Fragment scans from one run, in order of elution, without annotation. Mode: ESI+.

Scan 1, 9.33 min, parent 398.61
strong (>30%): 235.40 261.37 303.42 303.46 321.45 331.48 335.52 349.47 349.51 363.54 381.53 381.57
medium (5-30%): 101.12 243.38 289.39 321.49 363.50

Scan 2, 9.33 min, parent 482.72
strong (>30%): 327.48 373.53 387.56 401.56 405.59 415.59 433.58 433.61 447.61 447.64 447.68 465.64 465.67 482.72
medium (5-30%): 355.51 387.53 419.62 429.62

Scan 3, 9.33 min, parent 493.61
strong (>30%): 493.62
medium (5-30%): 85.15 89.13 91.14 93.16 105.17 117.19 119.20 131.22 133.20 133.23 143.23 157.26 211.36 459.66 477.69 493.66 493.69

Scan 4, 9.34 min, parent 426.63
strong (>30%): 101.16 271.40 299.42 317.45 331.48 345.48 349.51 359.50 363.54 377.53 391.56 391.60 409.59
medium (5-30%): 335.48 349.47 426.63

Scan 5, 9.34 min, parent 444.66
strong (>30%): 234.34 289.43 317.45 335.48 345.47 349.51 353.51 363.50 367.54 377.53 395.53 395.56 409.59 427.62
medium (5-30%): 271.40 359.50

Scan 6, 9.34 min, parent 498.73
strong (>30%): 371.52 385.55 389.55 403.57 417.57 431.60 431.63 449.63 449.66 463.66 463.69 481.68 481.72
medium (5-30%): 343.49 417.60 421.60 449.59 481.65

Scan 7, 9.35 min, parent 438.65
strong (>30%): 283.41 301.44 329.46 343.49 361.52 371.52 375.55 389.55 403.58 403.61 407.57 421.60 438.65
medium (5-30%): 357.52 421.64 438.61 438.72

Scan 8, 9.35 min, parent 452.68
strong (>30%): 339.50 343.49 357.52 375.55 385.55 389.58 403.54 403.57 417.60 417.64 421.60 435.60 435.63 452.64 452.68
medium (5-30%): 325.47 361.52 435.67

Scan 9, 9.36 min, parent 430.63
strong (>30%): 167.24 173.54 261.37 289.39 303.42 321.45 335.48 349.47 353.51 363.50 363.54 381.53 395.56 395.60 413.59 430.72
medium (5-30%): 275.40

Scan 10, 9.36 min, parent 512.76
strong (>30%): 385.55 403.58 413.57 417.60 431.60 435.60 435.63 445.63 459.66 463.62 463.66 464.66 477.65 477.68 477.72 478.69 495.68 495.71

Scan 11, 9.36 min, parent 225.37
strong (>30%): 225.37
medium (5-30%): 55.07 71.12 81.15 93.16 95.18 105.17 109.21 123.20 147.26 149.24 165.29 183.32 193.31 197.35 207.36 225.39
weak (<5%): 85.04

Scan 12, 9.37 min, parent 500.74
strong (>30%): 173.54 315.44 343.49 375.55 393.54 403.58 407.57 417.60 421.57 421.61 435.60 435.63 453.63 453.66 454.63 467.66 467.69 485.69

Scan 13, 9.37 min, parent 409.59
strong (>30%): 285.43 299.42 315.47 317.45 327.48 331.48 343.49 359.54 361.49 361.52 375.55 377.53 393.54 393.58 409.55 409.59

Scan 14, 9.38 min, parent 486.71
strong (>30%): 167.24 173.55 361.49 361.52 375.52 379.51 389.55 393.55 407.54 407.57 421.57 421.60 439.60 439.63 440.60 453.63 453.66 471.67

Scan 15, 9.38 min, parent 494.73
strong (>30%): 173.54 385.55 399.58 403.57 413.61 417.60 427.60 431.63 445.59 445.63 459.66 459.69 463.66 477.69 477.72 494.62 494.70 494.73

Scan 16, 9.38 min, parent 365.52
strong (>30%): 217.34 227.33 231.37 245.36 259.39 273.38 287.45 303.46 305.44 317.45 331.48 333.50 347.53 349.51 365.52 365.56

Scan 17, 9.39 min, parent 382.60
strong (>30%): 245.36 273.38 305.44 333.46 347.53 365.52 365.56
medium (5-30%): 193.24 213.30 227.33 231.33 287.41 291.41 301.48 319.47 333.50 351.49

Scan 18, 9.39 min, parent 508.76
strong (>30%): 399.58 413.57 413.61 431.60 431.63 441.63 455.66 455.69 459.62 459.66 473.65 473.69 473.72 477.65 491.68 491.71 492.72 508.73

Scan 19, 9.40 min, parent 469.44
strong (>30%): 469.44
medium (5-30%): 169.18 174.24
weak (<5%): 173.55 175.25 186.20 209.32 211.38 241.35 301.27 327.28 374.54 420.59 434.62 434.65 452.65 452.68 469.69

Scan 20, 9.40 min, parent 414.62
strong (>30%): 287.41 319.47 333.46 347.49 365.52 379.55 397.58 414.69
medium (5-30%): 245.36 259.39 301.44 305.44 315.43 337.50 351.53 365.48 397.54

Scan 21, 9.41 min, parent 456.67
strong (>30%): 301.44 329.46 343.49 347.49 357.49 361.52 365.52 375.52 379.55 389.55 407.57 421.60 421.64 439.63
medium (5-30%): 393.58 407.54 439.67 456.68

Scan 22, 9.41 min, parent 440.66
strong (>30%): 285.43 313.45 331.48 345.51 359.51 363.50 363.54 373.53 377.57 391.53 391.56 405.56 405.59 423.59 423.62
medium (5-30%): 345.48 440.66

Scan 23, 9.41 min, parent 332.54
strong (>30%): 205.33 233.35 265.41
medium (5-30%): 125.18 149.21 187.30 215.32 234.35 251.38 266.41 273.42 297.46
weak (<5%): 81.15 169.27 191.30 283.43

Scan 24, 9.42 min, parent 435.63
strong (>30%): 289.58 419.59 419.62 435.59 435.63 435.78
medium (5-30%): 173.54 297.44 325.47 343.49 357.52 373.53 385.55 401.56 401.59 403.57 417.60 435.67

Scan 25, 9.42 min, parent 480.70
strong (>30%): 119.20 353.49 371.52 385.55 389.54 403.57 413.57 413.61 427.63 431.60 431.63 445.63 445.66 449.63 463.66 463.69 480.70 480.74

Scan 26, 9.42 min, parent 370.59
strong (>30%): 163.27 169.25 181.30 201.29 219.32 233.35 257.41 261.37 275.40 279.40 293.43 321.45 321.49 335.52 353.51 353.55

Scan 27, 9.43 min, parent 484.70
strong (>30%): 279.51 329.46 357.52 375.52 389.55 389.58 403.57 407.57 417.57 417.60 431.63 435.60 435.63 449.63 449.66 467.65 467.69 484.63

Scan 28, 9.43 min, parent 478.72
strong (>30%): 387.53 401.59 411.59 415.62 425.62 429.58 429.62 443.65 443.68 447.61 461.64 461.67 478.69 478.72
medium (5-30%): 369.54 383.56 462.68 478.65

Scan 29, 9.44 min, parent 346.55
strong (>30%): 176.25 194.28 261.41 293.47 298.50 346.55
medium (5-30%): 61.07 95.14 110.17 128.20 135.25 158.22 159.21 219.36 237.38 251.41 279.44 328.52

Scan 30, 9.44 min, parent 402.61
strong (>30%): 113.17 159.22 173.54 247.38 255.38 275.40 293.43 307.46 317.49 321.45 325.45 335.48 353.47 353.51 367.54 402.59

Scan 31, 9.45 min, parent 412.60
strong (>30%): 257.37 275.40 285.39 303.42 317.45 321.45 335.48 345.48 345.51 349.51 363.50 363.54 377.53 377.57 395.56 395.60

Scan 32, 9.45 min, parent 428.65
strong (>30%): 301.44 305.44 315.47 319.43 319.47 333.46 333.50 347.49 351.49 361.52 379.51 379.55 393.54 393.58 411.57 411.61
medium (5-30%): 428.66

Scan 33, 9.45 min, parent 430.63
strong (>30%): 261.37 289.39 303.42 321.45 335.48 339.48 349.47 353.51 363.50 363.54 381.53 395.56 395.60 413.59
medium (5-30%): 293.43 335.52

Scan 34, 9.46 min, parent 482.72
strong (>30%): 81.15 93.16 107.19 119.20 121.22 133.23 147.26 269.42 289.50 387.56 405.59 415.59 433.58 433.61 447.64 447.68 465.64 465.67

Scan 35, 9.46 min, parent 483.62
strong (>30%): 483.62
medium (5-30%): 81.15 93.16 107.19 121.22 147.26 289.50 389.54 407.57 417.57 417.60 435.60 435.63 449.63 449.66 467.65 467.69 483.68

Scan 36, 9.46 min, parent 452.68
strong (>30%): 297.44 343.49 357.52 361.52 375.55 385.55 389.58 403.57 417.60 417.64 435.60 435.63 452.68
medium (5-30%): 173.54 325.47 375.52 389.55 452.71

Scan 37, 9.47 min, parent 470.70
strong (>30%): 285.39 345.48 363.50 373.53 377.53 391.53 395.56 405.56 405.59 423.58 423.62 437.61 437.65 455.64
medium (5-30%): 173.55 331.45 424.59 455.68

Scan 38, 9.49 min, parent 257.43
strong (>30%): 147.26 175.29 193.31 221.37 239.40
medium (5-30%): 81.15 95.18 105.17 119.20 123.20 133.23 157.26 165.29 175.32 193.35 225.37

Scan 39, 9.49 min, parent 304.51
strong (>30%): 173.30 191.33 223.39
medium (5-30%): 81.15 95.18 107.19 125.18 131.22 139.21 149.28 209.36 219.36 237.38 245.36 251.41 269.44 290.35

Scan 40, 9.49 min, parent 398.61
strong (>30%): 261.37 271.40 289.39 289.43 303.46 321.45 321.49 331.48 335.52 349.47 349.51 363.50 363.54 363.58 381.53 381.57

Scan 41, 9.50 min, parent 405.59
strong (>30%): 111.15 137.18 137.20 171.23 327.48 345.51 373.53 387.56 389.58 405.55 405.59
medium (5-30%): 225.35 239.34 285.43 313.45 355.51 389.55 405.65

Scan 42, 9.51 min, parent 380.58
strong (>30%): 243.38 257.41 285.43 303.46 313.45 317.49 331.48 345.51 363.54 380.67
medium (5-30%): 271.40 286.50 289.43 303.42 349.51 363.50 380.59 380.69

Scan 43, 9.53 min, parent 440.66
strong (>30%): 313.45 327.48 331.48 345.51 359.50 363.54 373.53 391.53 391.56 405.59 423.58 423.62 440.67
medium (5-30%): 345.48 363.50 377.57 387.56

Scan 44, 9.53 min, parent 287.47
strong (>30%): 95.18 106.19 173.30 191.33
medium (5-30%): 57.13 67.12 71.16 81.15 88.16 107.19 131.22 149.28 173.55 209.36 223.39 237.38

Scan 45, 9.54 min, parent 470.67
strong (>30%): 329.46 343.49 361.52 375.52 375.55 379.55 385.55 389.55 393.58 403.57 417.60 421.57 421.60 435.60 435.63 453.63 453.66
medium (5-30%): 435.67

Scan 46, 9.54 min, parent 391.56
strong (>30%): 149.17 375.55 391.56
medium (5-30%): 167.20 253.37 285.43 297.44 299.42 313.45 329.50 331.48 341.48 357.52 359.51 373.53 373.57 391.53 391.60

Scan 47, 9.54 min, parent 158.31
strong (>30%): 102.19 158.31
medium (5-30%): 57.13

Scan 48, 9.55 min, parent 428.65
strong (>30%): 255.39 273.42 301.44 315.47 319.47 333.50 347.49 347.53 351.49 351.53 361.52 365.56 379.51 379.55 393.58 411.61 428.76

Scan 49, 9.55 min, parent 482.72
strong (>30%): 81.15 89.13 93.16 95.18 107.19 119.20 133.23 141.21 147.26 275.47 289.50 290.51 337.55 415.59 433.62 447.64 447.68 465.67

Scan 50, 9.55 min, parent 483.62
strong (>30%): 483.62
medium (5-30%): 81.15 89.13 93.16 95.18 105.17 107.19 119.20 121.22 133.23 141.21 147.26 275.47 289.50 435.60 449.63 449.66 467.65

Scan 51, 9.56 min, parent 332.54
strong (>30%): 111.15 233.35 251.38
medium (5-30%): 123.20 135.21 153.24 187.30 195.33 205.33 215.32 223.35 252.38 265.41 283.43 332.65
weak (<5%): 88.16

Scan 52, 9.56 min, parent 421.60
strong (>30%): 262.51 289.58 405.59 421.60 421.75
medium (5-30%): 283.41 288.58 301.44 343.49 361.52 371.52 373.53 387.56 389.54 403.57 421.57 421.64

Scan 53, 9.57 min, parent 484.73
strong (>30%): 93.16 95.18 375.52 389.55 417.60 435.60 435.63 449.63 449.66 467.66 467.69 484.63
medium (5-30%): 329.46 357.49 357.52 407.61 417.57 468.66

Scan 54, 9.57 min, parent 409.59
strong (>30%): 243.38 271.40 299.42 313.45 315.47 317.45 331.48 343.49 359.50 361.49 361.52 375.55 377.53 393.54 393.58 409.59

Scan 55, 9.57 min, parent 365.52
strong (>30%): 227.33 245.36 287.41 287.45 305.44 315.47 331.48 333.46 333.50 347.53 349.51 365.53 365.56
medium (5-30%): 147.13 217.34 243.38 317.45

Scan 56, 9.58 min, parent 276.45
strong (>30%): 167.27 195.29 213.32 227.35
medium (5-30%): 107.19 121.22 131.22 139.25 149.24 177.27 181.30
weak (<5%): 111.15

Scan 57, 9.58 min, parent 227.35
strong (>30%): 139.25 167.27
medium (5-30%): 55.07 79.13 83.13 93.16 95.18 97.16 107.19 111.15 121.22 131.22 149.24 177.27 195.29 213.32
weak (<5%): 67.12

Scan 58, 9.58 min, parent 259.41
strong (>30%): 167.27 195.30
medium (5-30%): 93.16 95.18 107.19 111.15 121.22 131.22 139.25 149.24 177.27 213.32 227.35
weak (<5%): 55.07 97.16 181.30

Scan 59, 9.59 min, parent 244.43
strong (>30%): 149.28 212.37
medium (5-30%): 57.13 67.12 69.14 81.15 83.17 93.16 97.16 107.19 159.27 166.32 167.31 184.35 244.51
weak (<5%): 55.11

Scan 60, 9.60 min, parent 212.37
strong (>30%): 55.11 69.14 81.15 83.17 93.16 149.28 166.32 212.37
medium (5-30%): 55.07 57.13 67.12 89.04 95.18 97.16 107.19 121.22 167.31 184.35

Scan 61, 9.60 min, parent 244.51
strong (>30%): 149.28 212.37
medium (5-30%): 57.13 67.12 69.14 81.15 83.17 93.16 97.16 107.19 159.27 166.32 167.31 184.35 194.35 244.51

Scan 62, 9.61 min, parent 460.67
strong (>30%): 167.24 273.38 291.41 319.43 333.46 351.49 361.49 365.52 379.51 383.55 393.54 393.58 411.57 425.60 443.64 460.66 460.69 460.72

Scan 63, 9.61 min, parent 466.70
strong (>30%): 173.54 357.52 371.52 371.55 375.55 389.55 389.58 399.58 403.61 413.61 417.57 417.60 431.60 431.63 435.60 449.63 449.66 466.67

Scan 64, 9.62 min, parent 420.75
strong (>30%): 288.58 420.75
medium (5-30%): 73.10 262.51 270.55 289.58 388.64 403.57 403.61
weak (<5%): 343.49 389.55

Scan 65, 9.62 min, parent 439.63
strong (>30%): 323.46 365.51 397.57 439.62
medium (5-30%): 337.49 345.51 361.51 366.52 373.53 389.54 391.56 398.57 405.59 407.57 421.59 423.62

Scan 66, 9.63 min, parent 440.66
strong (>30%): 285.43 313.45 324.46 331.48 345.51 359.50 366.52 373.53 377.57 391.53 391.56 398.57 405.59 423.58 423.62 440.63
medium (5-30%): 440.66

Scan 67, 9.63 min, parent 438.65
strong (>30%): 323.46 365.51 397.57 421.60
medium (5-30%): 315.47 329.47 337.49 343.49 361.52 371.52 389.54 403.57 403.61 407.57 421.64 438.65
weak (<5%): 438.68

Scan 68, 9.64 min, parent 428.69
strong (>30%): 181.30 347.53 361.52 361.56 379.55 379.59 393.58
medium (5-30%): 143.21 163.27 195.29 301.44 315.47 319.51 329.50 333.50 411.61

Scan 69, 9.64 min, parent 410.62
strong (>30%): 181.30 255.39 287.45 301.44 315.47 329.50 333.50 343.49 347.53 361.49 361.52 375.55 379.55 393.54 393.58 410.63

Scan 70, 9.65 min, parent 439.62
strong (>30%): 323.46 365.51 397.57 439.62
medium (5-30%): 331.48 337.49 345.51 361.51 366.52 373.53 391.56 405.59 407.57 421.59 423.58 423.62

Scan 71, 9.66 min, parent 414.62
strong (>30%): 259.39 287.41 301.44 305.44 319.47 333.46 337.46 337.50 347.49 365.52 379.55 397.58
medium (5-30%): 245.36 315.44 323.47 365.48

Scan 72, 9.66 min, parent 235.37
strong (>30%): 175.29 235.46
medium (5-30%): 81.15 91.14 95.18 105.17 110.07 119.20 133.23 147.23 147.26 161.26 203.27 203.31 235.33 235.37 235.40
weak (<5%): 123.17

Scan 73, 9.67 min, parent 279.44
strong (>30%): 219.27 279.37
medium (5-30%): 201.25 219.36 279.44
weak (<5%): 111.15 135.21 145.24 159.27 173.30 187.30 201.33 205.33 219.32 233.38 247.38 261.41 279.40

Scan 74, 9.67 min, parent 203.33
strong (>30%): 55.11 83.17 111.19 189.30 203.34
medium (5-30%): 55.07 69.14 91.14 93.16 121.16 121.18 125.22 139.21 143.25 157.24 175.29 188.31 203.31

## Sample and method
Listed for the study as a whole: Synechococcus, environmental samples
MS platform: Orbitrap ID-X
Sample: method: Orbitrap ID-X, positive mode, MS2; extract: PPL solid-phase extraction
Project: DOM Interlab-LCMS 2021 - lab13
Repository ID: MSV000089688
